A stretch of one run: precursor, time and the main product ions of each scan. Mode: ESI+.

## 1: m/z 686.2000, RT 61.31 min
221.0849	68
341.0183	100
342.0188	58
343.0161	98
355.0706	86
357.0685	86
359.0292	65
361.0267	68
429.0893	52
431.0876	98

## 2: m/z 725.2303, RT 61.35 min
361.3169	28
362.3116	14
364.2929	100
365.2891	41
627.6425	20
666.5876	28
681.5575	38
682.5639	17
706.6523	13
707.6517	30

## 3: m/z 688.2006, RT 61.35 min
221.0848	43
342.0188	40
343.0159	100
344.0161	42
345.0142	39
357.0681	84
361.0268	68
431.0872	67
432.0880	46
433.0854	56

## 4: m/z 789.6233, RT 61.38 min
184.0334	100
184.9958	11
348.4325	2
771.8135	2

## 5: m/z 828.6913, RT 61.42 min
120.9663	18
164.0086	25
184.0735	100
335.3315	8
463.2224	4
489.2385	9
648.6290	4
665.5864	4
687.5695	23
785.5466	22

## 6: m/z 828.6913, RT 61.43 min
184.0130	9
442.3740	7
468.4835	3
507.3236	3
629.6716	5
666.7730	68
687.6921	16
705.7229	9
785.6724	100
810.7146	4

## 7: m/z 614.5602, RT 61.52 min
313.2552	26
314.2688	38
315.2681	25
339.2546	13
340.2787	31
341.2742	25
579.6085	100
595.6890	13
596.5999	18
597.5627	95

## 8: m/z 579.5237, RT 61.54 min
135.0428	15
239.2184	52
240.2101	41
247.2272	22
248.2147	23
265.2241	100
266.2262	97
321.2878	17
322.2867	26
504.5710	21

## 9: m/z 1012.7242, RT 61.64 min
850.6751	16
851.6791	8
852.6836	1
1012.7286	100

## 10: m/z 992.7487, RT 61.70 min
631.6334	16
635.6496	23
649.7670	29
650.7633	12
810.7430	17
812.8071	27
932.1471	16
933.1754	17
974.8443	100
975.7740	28

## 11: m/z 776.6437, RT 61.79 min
183.9590	100
184.9627	22
185.9878	5
635.6533	2
652.6745	21
776.6487	5

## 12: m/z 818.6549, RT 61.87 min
184.0310	100
185.0373	31
186.0161	13
385.3611	3
434.4391	17
633.7143	32
759.7100	8
775.8141	2
800.9017	8

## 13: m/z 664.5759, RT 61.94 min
341.3620	6
342.3672	10
343.3453	6
551.4617	4
552.4364	16
607.5497	14
608.5148	100
629.6832	7
646.7587	8
647.6945	24

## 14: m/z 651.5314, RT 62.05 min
632.7250	7
633.7219	100
634.5956	5

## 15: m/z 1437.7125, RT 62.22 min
487.6516	36
595.8195	61
732.4341	62
777.8405	59
829.7734	71
843.5588	100
1099.9241	37
1352.1295	41
1381.4153	50
1419.4714	73

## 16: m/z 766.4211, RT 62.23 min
120.9662	10
146.9819	12
164.0086	15
184.0736	100
294.3159	9
295.3191	6
322.3478	6
668.4749	13
707.4994	6
723.5305	12

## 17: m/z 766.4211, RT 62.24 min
183.9706	20
406.3983	6
428.4061	3
625.6056	22
641.6339	4
643.6684	4
668.5523	32
707.5641	49
723.6038	100
748.6201	5

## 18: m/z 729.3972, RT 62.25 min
341.9637	34
351.4244	46
352.4174	84
353.3626	100
355.4240	40
390.3538	14
391.3298	24
669.7485	26
711.7759	70
712.5556	68

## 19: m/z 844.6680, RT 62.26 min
184.0736	100
185.0773	21
186.0780	7
785.5445	2

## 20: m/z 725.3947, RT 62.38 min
333.4090	28
339.9840	24
351.3448	100
707.2255	6
708.3615	38

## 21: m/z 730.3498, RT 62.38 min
146.8856	29
161.8374	30
184.0740	42
272.2086	29
318.8582	27
404.3861	27
408.2274	26
659.0081	35
717.1165	34
730.3536	100

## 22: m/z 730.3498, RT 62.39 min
339.3813	21
340.3436	20
364.2957	25
365.2738	22
367.4036	6
392.3333	100
393.3752	86
695.7922	3
712.8105	5
713.7495	28

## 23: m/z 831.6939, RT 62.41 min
184.0067	100
668.8291	5
669.7742	19
690.7676	8
707.8109	3
708.7145	5
772.6846	3
787.6568	6
788.6646	50
813.8228	33

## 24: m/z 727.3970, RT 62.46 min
333.3983	17
334.3435	14
342.0159	18
351.3158	81
352.3976	40
353.3992	46
364.2266	14
454.5117	11
668.6178	17
710.2819	100

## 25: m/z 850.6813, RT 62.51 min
184.0390	18
651.6943	2
709.7476	100
790.7529	16
791.7629	19

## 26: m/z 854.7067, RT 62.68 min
146.9818	4
184.0735	54
185.0773	6
670.6105	13
671.6146	100
794.6058	4
795.6077	66

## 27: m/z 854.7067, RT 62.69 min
184.0176	2
655.6260	9
671.6674	2
713.7120	2
794.6554	9
795.7003	100
796.7167	3
811.6487	4
836.7856	5
854.7117	29

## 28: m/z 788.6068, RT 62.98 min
184.0377	100
603.6185	10
647.7152	52

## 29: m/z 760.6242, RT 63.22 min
184.0576	24
364.3596	9
365.3310	11
392.4087	9
393.3836	12
420.4351	13
421.4313	20
422.4224	11
619.7199	100
742.7623	10

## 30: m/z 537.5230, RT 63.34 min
99.0917	13
127.0428	15
141.0480	20
155.0805	26
169.1268	17
225.1925	42
239.2007	20
263.2656	36
281.2413	100
297.2856	40

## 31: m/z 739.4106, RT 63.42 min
340.0193	24
347.4051	30
365.4012	100
614.6470	5
618.8235	8
619.7286	14
640.6872	7
641.6853	10
721.8082	12
722.4845	31

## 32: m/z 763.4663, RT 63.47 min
183.9908	28
321.9584	22
389.4059	39
407.4025	100
578.5790	6
621.6603	18
622.6689	10
665.6591	6
745.8344	9
746.4644	18

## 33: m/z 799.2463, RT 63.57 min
183.9966	54
615.7601	6
657.6579	15
658.6534	7
738.6976	9
739.6575	100
740.6647	30
755.6575	9
780.8409	8
781.7603	10

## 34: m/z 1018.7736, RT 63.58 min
407.2040	17
497.5801	16
522.6186	35
523.6154	23
856.6397	49
857.7257	14
931.4764	16
958.8884	24
960.6954	24
1000.8958	100

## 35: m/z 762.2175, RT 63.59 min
184.0062	69
281.0072	33
282.0269	23
283.0078	48
431.1061	29
432.1278	16
505.1377	46
506.1398	34
507.1180	45
620.6712	100

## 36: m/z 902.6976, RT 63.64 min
184.0145	100
592.5748	7
719.8025	3
761.7617	16
841.6932	5
842.7368	28
843.7759	15
883.9146	4
884.9248	6
885.8697	2

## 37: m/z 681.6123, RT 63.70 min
311.3071	17
341.3380	13
397.4311	12
535.6646	12
537.6004	31
583.7322	13
623.6648	19
625.6037	28
663.6800	100
664.7742	45

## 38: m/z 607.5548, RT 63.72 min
247.2949	26
248.2890	22
265.3171	100
266.2949	98
267.2881	45
268.2941	38
321.3362	18
322.3501	23
342.3619	12
532.6453	21

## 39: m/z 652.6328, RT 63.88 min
266.2865	11
284.2946	14
294.3172	13
312.3256	31
340.3590	8
368.3880	9
487.4412	5
616.6359	6
633.6338	6
634.6501	100

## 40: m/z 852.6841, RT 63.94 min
183.9854	75
653.6469	5
669.6699	6
710.7249	4
711.7045	45
791.7849	5
792.7090	64
793.6890	100
808.7433	9
809.6711	17

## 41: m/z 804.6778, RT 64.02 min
183.9650	100
184.9334	18
185.9347	3
662.7203	2
663.6937	7
680.6890	13
804.6734	7

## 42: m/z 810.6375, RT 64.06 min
392.3316	35
419.3896	16
420.3537	14
474.4009	71
627.6066	11
630.6841	18
669.6774	100
750.6064	15
751.6170	71
792.6992	19

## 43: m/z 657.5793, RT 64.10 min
159.1170	9
173.1328	9
187.1483	7
201.1640	22
215.1795	19
295.2422	20
313.2529	100
331.2635	11
387.2897	26
657.5775	52

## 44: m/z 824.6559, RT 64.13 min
120.9663	20
146.9821	61
164.0087	40
184.0736	56
619.6031	49
641.5860	27
661.6141	31
683.5956	33
765.5774	100
766.5807	32

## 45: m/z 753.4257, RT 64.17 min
340.0072	22
361.4077	35
379.3875	100
392.3315	3
734.8152	3
735.8649	8
736.4736	22

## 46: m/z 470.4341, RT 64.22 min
270.3249	51
329.3212	68
330.3501	18
451.6748	31
452.4835	40
453.4289	32
455.5189	100

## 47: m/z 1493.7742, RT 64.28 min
719.6208	25
748.8470	30
776.7220	25
853.5636	24
877.6631	38
891.5801	100
893.9204	31
899.5769	38
921.6958	27
1475.9364	76

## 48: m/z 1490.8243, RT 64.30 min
872.4779	19
873.5819	50
874.5419	49
875.4249	16
899.4768	55
900.5398	100
926.7296	20
1075.5431	17
1236.7706	63
1473.5255	24

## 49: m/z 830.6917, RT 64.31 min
183.9703	100
184.9561	22
186.0345	7
689.7150	4
771.7239	5
787.7098	11
812.9127	3

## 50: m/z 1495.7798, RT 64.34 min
599.6803	28
623.7029	30
776.8962	27
873.6082	100
892.6388	19
895.6522	33
897.6375	26
1059.8051	39
1436.2665	27
1478.2494	60

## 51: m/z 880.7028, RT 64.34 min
125.0000	4
184.0735	100
185.0771	20
186.0779	6

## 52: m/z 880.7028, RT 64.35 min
183.9654	100
184.9595	27
185.9520	7
593.5244	4
697.7128	4
739.7792	4
793.5771	3
820.6926	6
821.6760	16
837.4667	3

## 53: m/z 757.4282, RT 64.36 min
362.3830	18
380.3961	44
381.3769	100
382.4257	11
390.3989	12
697.5697	75
698.6871	36
738.8651	15
739.8873	41
740.6210	39

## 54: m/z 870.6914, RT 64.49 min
183.9906	100
606.4933	3
685.6761	6
729.6475	2
769.5002	3
810.6617	9
811.6926	10
827.6235	11
852.0024	2
852.9131	6

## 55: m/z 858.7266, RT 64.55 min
184.0485	18
474.4001	37
496.4614	10
659.7585	12
673.7024	19
717.7441	18
798.7654	10
799.6367	17
815.6605	100
840.7272	47

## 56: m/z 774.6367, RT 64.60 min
183.9850	100
390.2980	3
632.9818	2
633.6959	49
731.5495	7
755.6526	2
756.7693	6

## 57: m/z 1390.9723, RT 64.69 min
686.7251	42
728.6842	47
796.6661	66
817.4734	42
843.7130	43
1332.3264	42
1344.2081	45
1355.6526	51
1373.5162	100
1374.4868	66

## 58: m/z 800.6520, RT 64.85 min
184.0097	100
504.4249	3
615.7683	2
659.7243	39
739.7710	6
740.6963	68
741.7360	30
757.6523	7
781.8854	6
782.8672	10

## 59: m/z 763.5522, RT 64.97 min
184.0020	100
185.0119	23
407.4775	16
578.6315	23
621.7071	11
622.7084	30
664.5742	11
665.6772	9
744.8585	12
745.8347	20

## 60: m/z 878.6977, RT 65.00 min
184.0286	100
592.5609	4
695.8505	3
737.7706	41
796.8143	2
817.8571	3
818.7595	41
819.7498	28
860.8588	2

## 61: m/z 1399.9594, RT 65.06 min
547.5856	68
549.7222	65
573.7546	60
575.5718	69
823.5072	55
851.7408	57
852.7294	51
1340.2451	57
1381.6805	64
1382.3563	100

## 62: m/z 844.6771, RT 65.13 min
183.9970	100
184.9776	2
659.6917	11
784.9210	2
785.7181	23
786.7178	6
825.9364	3
826.8819	6

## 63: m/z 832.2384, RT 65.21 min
149.0451	27
221.0847	45
225.0432	16
281.0516	45
285.0102	17
299.0621	30
341.0183	23
355.0704	100
359.0292	17
415.0375	22

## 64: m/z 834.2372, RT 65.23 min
149.0450	59
221.0847	73
281.0516	64
283.0489	27
285.0101	27
299.0618	42
341.0180	27
355.0703	100
356.0709	57
357.0681	70

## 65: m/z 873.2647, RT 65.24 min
184.0629	76
185.0463	17
599.5786	100
687.7442	71
688.6358	14
813.7337	73
814.7621	33
829.7401	16
854.9235	56
855.8278	38

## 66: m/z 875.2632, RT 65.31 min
600.6349	7
601.5605	28
689.7773	16
690.7438	25
733.6978	6
815.7029	100
816.6912	50
831.6168	12
856.8307	7
857.8868	9

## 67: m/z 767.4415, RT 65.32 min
340.0362	22
375.4452	45
393.4321	100
626.7095	12
647.7899	12
668.7899	13
669.6650	22
707.6321	27
749.8095	16
750.5121	26

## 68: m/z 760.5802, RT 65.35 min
184.0240	100
313.2844	4
364.2430	8
369.3840	6
392.3289	23
420.3531	14
448.4077	25
619.6788	8
741.8984	4
742.7772	11

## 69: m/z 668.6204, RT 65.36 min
95.0854	3
254.2844	3
266.2845	29
284.2949	35
366.3733	2
384.3838	10
632.6342	12
650.6454	100

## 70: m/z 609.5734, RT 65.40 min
137.0104	7
249.2449	10
250.2076	10
267.2216	48
268.2674	73
269.2532	17
286.2875	8
340.3636	5
590.7122	54
591.6784	100

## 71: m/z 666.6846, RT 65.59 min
267.2875	18
281.3016	13
283.2641	16
309.2793	18
311.2946	100
496.2793	13
497.2737	19
498.2765	28
606.6591	29
648.6532	26

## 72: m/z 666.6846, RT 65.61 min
311.2899	24
542.6778	12
554.4435	9
606.7616	14
608.5938	22
609.4714	20
610.4510	57
647.6788	10
648.7433	100
649.7726	23

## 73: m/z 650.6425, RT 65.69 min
594.5329	3
632.7509	100
633.7844	11

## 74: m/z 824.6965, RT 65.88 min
183.9908	9
525.4830	9
549.5486	92
551.5015	30
553.5112	23
579.5645	8
683.6550	7
765.6817	100
806.7585	6
807.6750	15

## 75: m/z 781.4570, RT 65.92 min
340.0240	19
389.4520	42
407.4374	100
764.3179	22

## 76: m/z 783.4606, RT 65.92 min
95.0853	6
146.9820	91
164.0063	6
184.0734	100
577.5187	29
578.5226	20
599.5021	66
600.5038	53
723.4923	39
724.4940	25

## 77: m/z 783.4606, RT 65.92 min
389.4201	19
391.4339	18
407.3607	43
408.4316	29
409.4409	36
599.5545	16
723.5616	100
724.5720	55
765.8226	14
766.5073	21

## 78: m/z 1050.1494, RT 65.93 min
268.3004	2
296.3321	2
524.5775	48
525.5804	100
526.5836	56
527.5869	5

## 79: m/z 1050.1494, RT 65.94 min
524.8615	63
525.6844	100
526.5374	38

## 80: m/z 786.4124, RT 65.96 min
184.0132	48
339.3192	9
364.3194	11
392.3463	100
395.4094	26
420.3632	18
448.4125	59
474.5250	14
645.7247	7
768.7357	31

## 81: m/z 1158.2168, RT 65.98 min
532.4047	88
533.4085	100
534.4995	56
551.4657	16
871.3505	19
1099.0879	37
1099.9226	16
1101.1387	17
1141.0358	54
1141.9961	50

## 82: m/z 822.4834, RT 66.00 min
184.0079	100
536.6478	4
549.7362	3
681.7909	8
724.6698	4
762.7960	2
763.6713	47
779.6893	25
804.0504	6
804.9306	8

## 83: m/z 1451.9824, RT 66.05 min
575.6108	29
576.6147	27
601.6463	28
602.6404	29
849.5958	74
850.5658	87
851.5601	22
875.5967	74
876.5770	100
877.5753	37

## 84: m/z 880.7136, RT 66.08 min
183.9925	100
184.9712	6
551.5598	2
592.5807	3
623.5657	2
697.7708	3
739.7472	82
820.7529	5
821.7449	14
862.8587	4

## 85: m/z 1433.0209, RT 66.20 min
845.6237	47
849.5912	35
858.6315	43
871.1552	45
907.8843	30
1161.1069	30
1366.4047	35
1372.5950	37
1414.3859	45
1415.5350	100

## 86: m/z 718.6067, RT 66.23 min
184.0734	100
524.5765	23
577.5198	2

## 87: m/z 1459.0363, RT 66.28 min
575.5958	38
853.6602	79
857.5088	36
867.5958	66
871.6094	100
876.6140	30
884.5194	28
885.5848	86
1440.8745	89
1441.8970	25

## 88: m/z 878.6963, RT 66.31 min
184.0076	94
602.6511	8
603.6290	12
604.6198	14
695.6840	6
737.7905	14
818.7021	64
819.6978	100
835.7096	10
860.8762	7

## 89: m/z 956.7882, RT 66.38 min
577.6035	90
578.6078	16
579.6765	15
603.6677	15
639.5602	35
665.5974	27
903.7855	35
905.8118	100
921.8293	88
938.8719	63

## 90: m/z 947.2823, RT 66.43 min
665.6903	34
864.7864	22
865.8436	32
886.7994	21
887.8189	41
888.8721	17
912.0072	20
928.9250	100
929.8524	96
930.8126	18

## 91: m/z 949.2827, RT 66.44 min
603.6400	13
666.5443	19
864.7781	13
866.8417	39
888.7360	24
889.7708	24
890.9203	18
930.9214	77
931.8944	100
932.8295	17

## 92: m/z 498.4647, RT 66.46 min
480.4821	100
481.4171	90

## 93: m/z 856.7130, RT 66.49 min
183.9987	100
185.0052	3
592.5923	2
715.7393	22
796.7230	2
838.9069	3

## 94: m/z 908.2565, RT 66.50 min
149.0450	35
184.0734	100
221.0847	54
281.0514	31
341.0179	42
343.0158	24
355.0702	54
356.0708	26
357.0675	29
359.0288	32

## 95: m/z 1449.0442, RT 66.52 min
575.5917	39
601.5985	31
847.4937	50
848.5754	44
849.5326	90
872.6079	29
873.5278	60
874.5260	64
875.5304	100
876.5298	33

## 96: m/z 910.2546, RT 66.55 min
343.0093	20
355.0817	31
356.0523	23
357.0381	47
429.1710	32
430.0991	36
431.1041	100
432.0854	42
433.0809	38
893.0382	16

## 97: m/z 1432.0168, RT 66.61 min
603.9534	19
604.7827	17
857.5892	17
880.9572	14
907.8875	22
1159.4082	19
1160.0239	23
1413.5479	43
1414.4036	100
1415.3093	18

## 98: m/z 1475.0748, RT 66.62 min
853.5868	51
854.5927	47
871.6058	88
872.5776	87
873.6079	34
874.5956	35
881.6213	57
882.6091	54
899.6189	92
900.5962	100

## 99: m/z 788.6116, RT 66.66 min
184.0179	100
184.8979	4
364.2885	4
392.3290	10
448.4575	7
476.4595	5
603.6415	14
647.7233	30
769.8613	4
770.8016	11

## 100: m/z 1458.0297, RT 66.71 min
601.7196	100
603.7255	70
604.8207	57
605.7346	53
853.7917	62
857.6641	58
879.7573	46
880.8624	46
883.7500	48
1440.4198	69

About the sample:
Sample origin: Homo sapiens
Acquired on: LTQ Orbitrap Velos
Method: lipidomics, positive mode
Treatment: mock infection
Material: Calu-3 2B4 cells
Time: 0 hours
Project: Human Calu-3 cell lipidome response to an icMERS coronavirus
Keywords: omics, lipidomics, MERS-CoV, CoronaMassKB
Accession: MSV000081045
